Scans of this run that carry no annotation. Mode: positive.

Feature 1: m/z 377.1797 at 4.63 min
105.039 236
179.011 209
197.022 414
197.092 239
206.098 138
209.078 114
215.033 681
258.114 999
295.099 467
313.110 261

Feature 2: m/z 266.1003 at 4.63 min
105.039 470
130.984 82
148.995 128
150.991 999
169.003 575
209.037 193
212.995 383
215.032 85
231.005 95
253.028 406

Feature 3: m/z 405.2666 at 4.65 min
83.089 153
97.106 620
107.090 189
125.102 999
171.108 367
189.121 608
217.153 871
227.138 508
245.150 897
387.255 176

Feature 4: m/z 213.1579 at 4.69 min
77.041 117
79.059 106
81.075 156
91.058 99
93.073 134
95.053 166
105.038 999
107.090 106
133.107 97
149.067 369

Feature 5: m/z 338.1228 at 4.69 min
91.061 260
105.038 553
135.088 233
165.099 322
251.106 252
269.121 233
285.085 244
287.126 260
336.187 333
338.126 999

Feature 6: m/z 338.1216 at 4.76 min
105.038 445
107.089 239
111.087 290
123.082 268
137.100 279
149.066 281
215.031 377
237.111 261
336.237 308
338.122 999

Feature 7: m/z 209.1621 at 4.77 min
77.042 34
91.060 48
95.054 80
105.038 999
123.083 31
149.066 480
167.070 33
168.075 34
169.084 108
193.083 98

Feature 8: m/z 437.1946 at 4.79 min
133.106 33
175.120 173
235.142 266
317.148 60
377.173 173
378.177 37
435.179 999
435.253 118
435.289 117
437.192 96

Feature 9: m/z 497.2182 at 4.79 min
117.076 203
175.118 327
257.127 176
259.103 513
261.120 999
262.123 176
377.172 416
437.196 550
438.197 177
497.220 586

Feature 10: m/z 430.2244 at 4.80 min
97.105 262
125.101 758
149.066 279
171.108 359
175.118 120
189.120 579
227.138 999
235.141 216
245.148 874
415.250 137

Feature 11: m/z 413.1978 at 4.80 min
83.089 209
97.105 633
107.091 182
125.101 999
135.085 145
149.066 206
153.096 107
171.109 425
189.120 490
227.138 305

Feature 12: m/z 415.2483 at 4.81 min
83.089 248
97.105 605
107.089 249
125.100 999
126.105 107
135.085 165
171.108 286
189.119 504
227.137 394
415.248 281

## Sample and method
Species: Homo sapiens
Mass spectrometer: maXis
Preparation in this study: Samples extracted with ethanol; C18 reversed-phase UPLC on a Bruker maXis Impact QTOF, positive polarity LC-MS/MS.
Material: oral cavity swab
Method: C18 RP-UPLC maXis Impact positive mode
Clinical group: healthy late preterm infant
Accession: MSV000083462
